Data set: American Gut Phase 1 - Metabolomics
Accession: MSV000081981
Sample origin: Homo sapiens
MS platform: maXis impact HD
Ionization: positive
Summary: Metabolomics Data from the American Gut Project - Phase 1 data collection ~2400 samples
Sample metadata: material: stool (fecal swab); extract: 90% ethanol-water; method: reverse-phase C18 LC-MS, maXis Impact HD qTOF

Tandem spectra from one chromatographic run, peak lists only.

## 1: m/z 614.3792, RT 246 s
89.059;17, 102.068;12, 124.079;12, 133.084;25, 134.088;6, 146.094;6, 164.068;5, 166.089;7, 168.103;13, 177.113;22, 179.089;6, 180.102;85, 181.105;20, 221.139;11, 265.165;8, 287.149;7, 303.170;100, 304.170;23, 305.180;10, 306.182;6, 319.166;16, 342.190;6, 343.169;5, 486.255;11, 569.311;6, 610.363;6, 611.350;58, 612.359;15

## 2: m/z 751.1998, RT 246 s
87.045;32, 89.060;47, 95.048;13, 111.046;15, 133.087;100, 134.091;14, 173.105;13, 177.113;33, 283.176;15, 327.205;22, 340.132;15, 349.167;15, 385.206;15, 393.214;16, 395.195;13, 415.238;20, 416.259;14, 438.223;20, 459.281;24, 481.265;32, 547.344;15, 569.331;16, 591.377;16, 593.324;15, 701.400;15, 733.322;13, 744.659;21, 749.371;14

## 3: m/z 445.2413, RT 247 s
81.071;15, 87.046;14, 109.106;11, 124.082;12, 131.088;11, 133.086;18, 137.056;13, 138.089;16, 180.101;49, 181.102;18, 188.072;19, 242.112;12, 301.151;28, 303.171;58, 304.175;26, 305.146;32, 305.185;14, 305.204;16, 309.100;11, 331.190;12, 391.191;14, 428.253;35, 428.319;37, 429.264;17, 430.266;34, 430.331;17, 443.342;23, 445.244;100

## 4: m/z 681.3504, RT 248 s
87.045;15, 122.075;13, 192.102;58, 194.118;27, 204.107;19, 264.087;12, 266.102;10, 267.092;12, 291.172;15, 301.152;26, 302.162;15, 303.177;15, 317.180;20, 327.170;14, 343.163;26, 344.175;14, 357.179;11, 382.686;10, 389.164;15, 431.240;11, 554.316;11, 555.289;10, 556.275;11, 569.329;11, 611.261;10, 678.387;100, 679.380;47, 681.346;36

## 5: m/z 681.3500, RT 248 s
89.061;31, 131.071;17, 133.087;44, 166.087;21, 177.112;53, 192.101;100, 194.121;39, 204.103;25, 220.094;20, 266.099;31, 291.166;35, 301.152;30, 302.155;23, 303.166;26, 317.184;24, 343.166;57, 345.165;18, 389.175;38, 390.169;27, 391.196;45, 482.291;17, 554.246;25, 657.374;19, 663.353;17, 678.386;68, 679.331;67, 679.388;58, 681.341;52

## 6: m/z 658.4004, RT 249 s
80.055;19, 89.061;88, 111.045;15, 124.081;30, 133.086;100, 134.087;16, 143.976;16, 168.097;16, 177.114;20, 180.103;22, 188.106;30, 199.126;31, 209.120;19, 221.134;23, 222.145;21, 232.128;18, 254.149;15, 270.849;29, 287.149;22, 329.877;18, 358.907;15, 375.177;18, 516.241;19, 569.308;17, 633.344;18, 655.285;20, 656.285;19, 656.327;32

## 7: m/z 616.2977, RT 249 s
156.081;28, 180.103;37, 183.096;45, 184.076;100, 185.106;25, 204.971;24, 212.916;27, 215.923;21, 229.923;27, 243.943;22, 245.931;29, 246.921;53, 247.932;44, 257.122;22, 269.941;38, 274.928;23, 285.954;20, 287.943;31, 289.942;27, 315.098;20, 342.181;61, 393.973;31, 475.998;41, 477.998;21, 540.009;48, 613.353;43, 614.330;25, 616.296;96

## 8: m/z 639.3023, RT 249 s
89.059;20, 111.074;15, 124.075;17, 133.085;36, 164.068;18, 166.088;17, 221.135;16, 239.117;13, 243.152;14, 257.129;19, 276.148;14, 301.152;65, 302.161;15, 305.150;21, 317.145;17, 321.152;18, 328.143;16, 329.151;19, 351.153;15, 429.165;49, 430.181;22, 431.178;36, 467.202;13, 468.236;15, 502.223;14, 636.303;18, 637.308;27, 639.303;100

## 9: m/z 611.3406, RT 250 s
124.077;3, 126.094;2, 164.068;2, 165.076;2, 180.102;100, 181.106;13, 182.080;6, 287.141;6, 303.171;34, 304.172;5, 305.187;24, 306.189;4, 343.169;3, 484.243;15, 485.249;4, 591.313;3, 608.308;3, 609.334;15, 611.340;11

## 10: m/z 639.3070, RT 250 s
89.059;32, 133.086;23, 177.113;15, 208.090;11, 209.132;10, 274.121;10, 281.104;11, 282.204;10, 284.150;11, 289.156;16, 301.155;100, 303.170;11, 328.148;12, 329.139;13, 333.140;20, 375.178;11, 401.174;17, 429.164;58, 430.170;11, 431.179;18, 467.230;13, 468.217;12, 621.293;11, 623.306;15, 636.263;15, 637.289;11, 637.337;19, 639.301;94

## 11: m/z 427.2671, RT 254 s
110.059;9, 117.091;21, 126.089;10, 127.119;11, 171.079;16, 173.116;10, 174.057;12, 181.103;12, 190.161;9, 195.147;9, 224.091;10, 264.121;20, 273.154;11, 290.161;12, 305.178;9, 339.159;14, 371.257;9, 378.227;12, 385.178;10, 387.202;10, 389.093;10, 393.160;12, 396.140;10, 408.159;10, 416.195;10, 425.220;18, 425.309;16, 427.268;100

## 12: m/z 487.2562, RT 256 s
83.081;4, 86.099;5, 124.080;9, 126.091;5, 150.078;3, 156.039;4, 164.081;3, 169.075;4, 170.060;100, 171.062;14, 171.116;4, 184.075;3, 190.111;3, 229.126;4, 301.151;27, 302.162;4, 303.236;4, 327.133;4, 328.164;4, 344.178;7, 351.175;3, 412.219;4, 443.232;3, 458.196;4, 476.576;3, 484.786;4, 485.228;9, 485.306;6

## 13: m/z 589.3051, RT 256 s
80.053;14, 89.057;18, 102.067;14, 133.088;21, 166.091;13, 177.115;19, 211.120;12, 254.137;11, 265.171;16, 285.157;14, 299.144;28, 301.155;14, 332.178;14, 333.180;25, 343.168;47, 344.175;34, 346.190;32, 347.200;22, 348.207;14, 392.198;23, 406.215;34, 464.217;79, 465.232;38, 466.234;100, 467.240;21, 575.255;12, 587.275;17, 589.305;76

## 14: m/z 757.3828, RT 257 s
236.093;14, 268.133;100, 269.136;17, 270.145;17, 280.134;15, 301.153;35, 302.157;17, 303.167;14, 329.163;13, 343.163;89, 344.169;39, 385.194;12, 387.260;12, 393.222;13, 395.238;12, 403.200;26, 425.200;12, 465.210;13, 469.262;15, 508.248;13, 591.335;13, 593.333;12, 594.337;16, 631.288;12, 754.329;12, 754.389;29, 755.367;37, 757.380;31

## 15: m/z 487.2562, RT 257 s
89.059;9, 115.055;5, 133.080;7, 140.067;5, 145.102;8, 150.065;5, 169.079;6, 170.060;100, 184.075;5, 193.109;6, 202.047;5, 213.069;6, 255.187;5, 271.145;6, 294.149;5, 301.089;8, 301.148;21, 326.871;4, 328.164;5, 343.163;5, 396.258;5, 411.104;6, 412.708;5, 450.222;5, 451.257;6, 484.189;7, 485.213;7, 487.257;19

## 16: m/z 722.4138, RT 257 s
107.048;6, 132.106;6, 133.084;11, 166.081;6, 181.104;9, 237.136;8, 271.144;11, 273.163;12, 284.135;6, 293.187;7, 299.137;10, 299.174;7, 305.175;9, 317.141;6, 343.169;11, 344.172;17, 422.309;6, 428.256;7, 452.119;8, 496.828;6, 537.328;6, 562.231;6, 591.320;7, 623.321;6, 633.312;7, 704.380;6, 720.401;39, 722.413;100

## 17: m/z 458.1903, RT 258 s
84.082;14, 126.094;14, 180.103;26, 182.060;29, 194.098;12, 195.056;14, 211.049;16, 216.088;14, 235.090;25, 250.075;20, 255.079;13, 255.152;12, 273.157;28, 281.094;16, 295.101;13, 299.102;28, 300.112;13, 309.089;55, 327.105;22, 357.196;14, 376.171;16, 392.669;12, 412.183;24, 440.181;27, 442.262;15, 451.786;15, 455.292;16, 458.191;100

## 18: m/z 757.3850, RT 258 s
180.102;18, 212.094;15, 268.134;100, 270.148;28, 280.136;28, 301.155;30, 307.881;14, 343.130;19, 343.165;96, 344.165;45, 347.195;15, 372.186;15, 393.218;17, 395.230;21, 435.232;14, 445.211;17, 459.179;14, 463.188;15, 465.219;15, 466.223;23, 468.232;17, 492.214;17, 508.242;16, 592.325;24, 593.339;23, 754.375;28, 755.370;49, 757.380;29

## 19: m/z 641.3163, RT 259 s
89.060;18, 133.087;17, 155.097;16, 180.100;43, 188.105;18, 193.135;14, 229.130;16, 270.137;14, 285.154;16, 287.129;15, 301.158;59, 303.171;35, 307.164;15, 308.111;14, 309.173;14, 328.145;31, 329.150;36, 401.173;20, 429.165;69, 430.179;29, 431.185;33, 432.197;17, 464.169;15, 516.241;18, 517.249;18, 519.253;16, 639.306;60, 641.316;100

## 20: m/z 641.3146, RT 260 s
180.102;100, 228.133;12, 242.117;13, 273.156;16, 283.144;14, 289.151;23, 301.159;60, 302.166;14, 303.175;18, 304.175;17, 308.113;13, 317.112;14, 330.156;15, 371.165;18, 411.143;16, 412.203;16, 413.165;17, 425.203;14, 429.166;64, 430.175;24, 432.178;27, 482.228;16, 516.239;23, 542.273;14, 621.309;15, 638.295;25, 639.306;58, 641.320;55

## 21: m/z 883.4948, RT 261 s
304.161;12, 343.163;11, 404.189;13, 434.202;13, 467.238;19, 508.248;61, 509.248;26, 515.306;15, 517.278;11, 543.313;11, 561.299;13, 562.314;26, 591.320;11, 631.307;15, 632.319;18, 633.268;11, 633.334;61, 634.339;42, 642.412;11, 686.342;11, 756.401;15, 758.900;13, 760.417;11, 829.198;11, 880.471;15, 881.402;27, 881.475;87, 883.500;100

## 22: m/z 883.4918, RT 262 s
341.146;6, 343.166;15, 347.130;6, 355.265;6, 376.202;15, 391.226;6, 448.222;8, 490.260;6, 507.243;11, 508.243;50, 509.245;26, 510.256;10, 517.329;7, 631.314;11, 632.313;20, 633.327;71, 634.336;37, 634.391;8, 635.335;18, 686.381;6, 756.389;7, 757.403;9, 759.410;12, 760.429;9, 879.456;9, 880.470;19, 881.478;87, 883.500;100

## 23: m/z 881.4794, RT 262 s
343.163;14, 377.211;10, 390.215;8, 466.225;10, 501.295;7, 502.289;15, 508.245;54, 509.252;32, 516.328;6, 517.325;12, 537.180;6, 556.256;8, 561.310;13, 562.321;6, 591.323;7, 631.312;29, 632.321;8, 633.328;80, 634.328;26, 635.333;11, 684.376;8, 685.355;7, 694.742;6, 757.427;7, 758.413;6, 759.420;11, 879.468;31, 881.482;100

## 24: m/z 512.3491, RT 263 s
139.100;6, 142.943;5, 152.061;5, 188.131;6, 190.123;6, 220.136;5, 223.135;7, 223.169;6, 265.111;6, 275.201;6, 284.122;6, 362.193;5, 369.000;6, 377.227;5, 382.305;5, 393.205;6, 432.720;7, 440.265;5, 462.873;6, 465.184;6, 466.348;15, 468.351;18, 472.302;5, 483.183;5, 491.317;5, 500.489;7, 510.570;6, 512.352;100

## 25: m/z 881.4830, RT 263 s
275.140;4, 343.166;12, 344.171;5, 376.203;6, 390.216;11, 436.222;5, 448.222;6, 465.224;5, 501.281;8, 507.230;8, 508.244;33, 509.244;13, 515.296;6, 517.326;9, 557.252;5, 561.307;10, 573.303;5, 631.319;12, 632.311;14, 633.327;43, 634.333;19, 635.344;10, 642.410;5, 758.418;10, 759.420;6, 760.425;7, 879.465;31, 881.484;100

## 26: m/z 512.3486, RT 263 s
127.111;4, 138.098;4, 142.941;8, 176.118;5, 177.094;5, 186.112;4, 202.106;4, 227.142;5, 239.186;4, 269.024;4, 274.106;6, 293.210;4, 301.154;6, 323.209;4, 335.234;6, 412.172;6, 431.239;4, 451.330;5, 452.166;14, 466.341;22, 468.361;11, 469.365;5, 470.364;4, 493.322;4, 495.356;5, 510.271;4, 510.327;4, 512.349;100

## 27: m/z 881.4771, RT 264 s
343.168;8, 376.199;5, 390.221;13, 391.222;5, 434.215;11, 435.213;7, 448.226;6, 449.234;16, 501.288;5, 502.293;9, 506.234;9, 507.242;6, 508.244;39, 509.239;15, 561.307;10, 628.393;5, 631.317;17, 632.315;24, 633.326;65, 634.333;34, 635.339;10, 756.389;6, 757.380;5, 758.399;6, 759.420;9, 760.425;5, 879.472;41, 881.482;100

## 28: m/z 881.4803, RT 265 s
164.072;6, 343.162;8, 377.204;7, 390.216;16, 434.213;7, 435.210;12, 448.227;8, 450.236;7, 502.299;8, 506.228;11, 507.234;16, 508.244;54, 509.250;26, 516.306;6, 517.307;6, 561.309;15, 574.320;9, 631.312;34, 632.315;13, 633.327;60, 634.334;23, 635.343;11, 642.395;8, 757.389;7, 758.411;8, 759.413;7, 879.460;58, 881.475;100

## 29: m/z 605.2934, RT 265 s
89.061;5, 133.086;7, 148.076;5, 166.087;8, 168.102;5, 180.104;11, 214.147;5, 273.162;7, 285.130;4, 287.142;5, 291.169;10, 299.140;14, 300.144;6, 301.155;100, 302.158;9, 303.172;16, 304.171;7, 315.138;5, 452.215;13, 462.208;5, 464.216;6, 480.215;35, 481.218;13, 482.217;5, 587.290;21, 588.286;12, 589.301;9, 605.298;15

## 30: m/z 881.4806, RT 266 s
269.132;8, 297.157;5, 343.170;17, 344.168;6, 376.205;5, 434.208;10, 449.225;9, 506.233;6, 507.238;8, 508.240;25, 509.249;20, 510.253;13, 517.327;6, 561.302;10, 631.317;25, 632.311;16, 633.326;56, 634.336;16, 635.335;7, 642.410;5, 686.387;4, 758.402;8, 759.412;5, 760.419;7, 761.436;5, 877.448;5, 879.465;63, 881.479;100

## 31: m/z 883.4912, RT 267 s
343.167;21, 376.200;7, 390.220;5, 434.206;7, 435.219;5, 467.235;8, 502.292;6, 507.235;11, 508.251;42, 509.252;20, 510.257;6, 515.317;6, 517.312;7, 518.315;5, 562.308;6, 631.314;20, 632.317;16, 633.328;50, 634.331;33, 635.340;13, 757.408;7, 758.408;10, 759.421;7, 879.472;16, 880.459;19, 881.385;5, 881.478;100, 883.492;73

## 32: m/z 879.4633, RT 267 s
121.029;9, 210.120;10, 341.151;10, 343.165;25, 376.203;11, 390.217;13, 434.206;16, 435.213;9, 446.204;8, 448.225;12, 502.297;10, 507.251;13, 508.243;61, 509.248;33, 517.318;14, 559.294;10, 561.308;18, 574.315;8, 631.318;68, 632.316;29, 633.329;100, 634.341;43, 756.390;8, 757.399;12, 758.417;12, 760.438;10, 876.429;8, 879.466;90

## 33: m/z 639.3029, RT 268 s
124.077;4, 133.086;3, 229.133;3, 257.131;6, 273.156;4, 283.151;3, 285.128;6, 301.155;43, 302.156;7, 328.143;8, 329.122;4, 329.149;9, 330.154;4, 343.163;3, 355.161;3, 401.172;4, 413.166;4, 429.166;32, 430.167;7, 431.180;30, 432.183;9, 498.235;4, 516.231;16, 517.242;4, 621.282;4, 636.302;5, 637.288;7, 639.301;100

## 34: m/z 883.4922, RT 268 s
343.167;12, 344.174;8, 376.192;7, 377.215;6, 390.213;14, 391.232;9, 434.206;7, 448.234;9, 469.250;6, 502.289;12, 507.243;7, 508.245;63, 509.249;21, 515.303;7, 561.308;6, 562.312;15, 631.311;15, 632.319;11, 633.330;56, 634.325;30, 635.349;6, 757.401;11, 759.416;15, 760.434;13, 879.462;24, 880.467;32, 881.477;89, 883.494;100

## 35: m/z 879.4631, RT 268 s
325.154;12, 341.161;10, 343.167;24, 345.185;16, 376.200;13, 377.208;11, 390.213;19, 391.221;11, 448.226;19, 449.240;17, 466.237;13, 501.285;11, 507.227;16, 508.242;79, 509.252;36, 561.312;22, 630.298;11, 631.312;63, 632.317;28, 633.327;100, 634.338;59, 635.320;13, 686.392;12, 756.395;12, 757.404;17, 759.428;13, 877.476;14, 879.464;88

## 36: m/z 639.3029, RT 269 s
222.113;2, 229.133;3, 241.142;3, 243.151;4, 255.149;3, 257.130;2, 269.126;3, 273.160;3, 289.157;2, 301.155;38, 302.161;7, 327.135;2, 328.143;6, 329.148;8, 353.160;3, 355.162;3, 371.159;3, 413.171;3, 429.166;32, 430.172;8, 431.184;25, 432.180;8, 500.231;3, 516.232;16, 517.233;8, 636.294;2, 637.294;4, 639.304;100

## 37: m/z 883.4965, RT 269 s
343.166;17, 376.208;5, 390.219;14, 436.221;7, 448.222;6, 449.230;5, 502.286;8, 506.227;7, 507.231;6, 508.247;32, 509.249;18, 510.264;5, 515.308;5, 517.314;10, 561.309;7, 631.312;17, 632.325;10, 633.327;55, 634.333;25, 635.335;12, 756.400;5, 758.415;10, 759.430;8, 760.422;12, 879.473;20, 880.469;14, 881.482;100, 883.496;85

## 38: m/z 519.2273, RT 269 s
130.067;11, 144.078;6, 156.083;10, 159.117;7, 163.131;6, 183.093;15, 184.077;100, 185.079;17, 185.108;8, 194.061;7, 211.059;6, 223.116;6, 285.138;7, 303.166;8, 310.095;17, 321.152;6, 333.119;11, 342.180;26, 358.120;12, 359.120;7, 386.113;7, 446.224;5, 485.241;5, 503.291;7, 516.281;6, 517.201;6, 517.333;6, 519.229;36

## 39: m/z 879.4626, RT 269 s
177.115;8, 283.144;9, 297.162;9, 343.167;25, 376.199;8, 377.209;11, 390.221;13, 436.227;8, 448.231;10, 467.239;8, 501.277;9, 502.295;17, 507.233;12, 508.243;72, 509.254;35, 515.312;8, 517.317;8, 561.307;10, 631.309;65, 632.313;8, 633.327;100, 634.333;45, 635.330;20, 642.400;12, 758.410;10, 759.418;15, 877.441;9, 879.463;51

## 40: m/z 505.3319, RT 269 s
89.058;11, 114.057;7, 133.091;12, 134.094;6, 162.086;6, 173.137;9, 183.011;6, 209.119;7, 219.114;7, 224.123;6, 234.139;7, 240.113;6, 250.174;7, 251.149;6, 301.130;7, 302.206;7, 304.115;7, 308.886;7, 326.187;6, 328.125;6, 328.170;6, 433.313;7, 486.152;7, 486.771;6, 489.265;8, 489.347;7, 502.345;6, 505.338;100

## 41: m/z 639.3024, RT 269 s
133.085;3, 162.095;3, 180.102;3, 242.136;3, 243.153;3, 257.132;6, 271.142;3, 288.145;4, 301.158;26, 302.159;8, 303.135;4, 328.140;4, 329.150;6, 343.167;3, 345.179;3, 353.158;3, 371.159;4, 401.167;3, 429.168;22, 430.165;5, 431.182;21, 432.188;7, 516.232;16, 517.231;6, 622.277;3, 636.296;3, 637.293;4, 639.302;100

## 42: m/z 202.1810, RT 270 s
116.972;3, 119.942;3, 128.105;4, 156.168;6, 158.050;4, 159.969;7, 174.186;46, 184.127;5, 184.147;4, 184.176;15, 185.049;3, 200.137;5, 202.182;100

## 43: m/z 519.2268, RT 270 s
117.054;4, 129.074;4, 129.110;4, 133.087;4, 134.029;4, 156.077;4, 177.117;5, 183.091;25, 184.076;100, 185.079;13, 211.084;4, 228.120;5, 260.127;6, 310.095;11, 312.115;6, 316.267;5, 333.122;15, 334.134;5, 342.180;33, 343.180;14, 358.124;15, 435.197;5, 500.319;6, 503.299;5, 517.172;8, 517.298;6, 517.335;8, 519.222;45

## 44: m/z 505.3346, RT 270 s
89.061;3, 116.075;1, 125.086;1, 155.096;1, 198.057;1, 265.112;1, 269.113;3, 285.131;1, 293.203;1, 301.157;2, 328.089;1, 353.251;1, 369.159;1, 409.273;1, 411.288;2, 445.196;2, 451.288;2, 467.254;1, 474.201;1, 487.307;2, 487.336;2, 500.686;2, 502.352;2, 503.252;3, 503.316;1, 503.352;3, 503.448;1, 505.335;100

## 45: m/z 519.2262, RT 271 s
89.059;12, 102.067;8, 130.062;10, 134.937;7, 154.096;8, 167.072;9, 168.119;8, 170.025;7, 171.126;8, 176.114;8, 183.093;32, 184.075;100, 211.092;15, 289.164;12, 342.180;9, 353.115;8, 436.218;8, 442.505;10, 459.287;10, 459.779;8, 460.292;10, 463.439;8, 470.223;8, 476.461;9, 491.111;8, 503.304;13, 517.292;94, 519.229;44

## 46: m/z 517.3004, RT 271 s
124.072;3, 126.090;3, 136.071;3, 139.113;3, 165.132;3, 171.115;3, 175.148;3, 177.109;4, 184.079;11, 203.180;4, 221.143;3, 249.108;4, 283.129;3, 289.151;4, 290.110;4, 296.676;3, 297.201;3, 322.242;4, 327.184;3, 342.175;4, 365.147;3, 371.304;4, 380.137;3, 447.291;7, 459.290;9, 460.304;3, 515.337;4, 517.298;100

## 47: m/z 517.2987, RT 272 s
89.060;5, 126.090;5, 133.085;5, 142.940;4, 177.113;4, 184.076;5, 187.210;3, 191.108;5, 195.765;4, 237.161;4, 279.007;4, 297.053;5, 297.183;3, 311.127;5, 340.049;4, 357.190;3, 369.210;4, 400.672;4, 447.281;9, 453.735;6, 459.292;8, 474.731;4, 514.309;4, 514.367;3, 515.254;5, 515.296;5, 515.349;12, 517.300;100

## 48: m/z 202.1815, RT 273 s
109.068;10, 133.079;11, 142.957;5, 158.990;8, 159.974;9, 174.183;29, 175.190;12, 178.972;5, 184.170;55, 202.179;100

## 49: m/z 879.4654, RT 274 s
288.143;9, 294.136;8, 328.196;7, 341.145;6, 343.168;10, 344.177;12, 390.213;12, 425.737;6, 448.226;10, 451.144;6, 469.217;7, 499.262;8, 506.222;11, 507.240;31, 508.241;18, 509.254;8, 558.288;7, 630.286;6, 631.312;54, 632.316;31, 633.316;9, 634.327;7, 686.375;6, 730.497;6, 755.404;8, 756.385;6, 877.464;9, 879.462;100

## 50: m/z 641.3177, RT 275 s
133.087;3, 227.120;4, 229.133;3, 243.145;3, 257.131;7, 269.127;3, 270.137;3, 273.162;4, 286.130;3, 289.150;3, 299.139;4, 301.156;37, 302.159;8, 303.134;4, 326.148;3, 328.145;5, 329.144;9, 385.172;4, 429.167;31, 430.172;5, 431.183;16, 432.188;3, 516.235;100, 517.237;27, 518.234;7, 638.320;5, 639.304;19, 641.316;79

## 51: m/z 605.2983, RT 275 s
133.086;15, 148.076;28, 166.086;65, 167.089;12, 229.135;36, 255.116;18, 257.126;16, 271.138;30, 273.127;11, 287.140;11, 289.156;100, 290.162;28, 291.169;46, 292.173;13, 293.178;9, 301.159;20, 330.158;10, 331.167;12, 357.147;41, 358.152;19, 359.164;12, 420.190;17, 454.235;13, 462.200;12, 480.210;22, 484.240;24, 603.311;10, 605.293;58
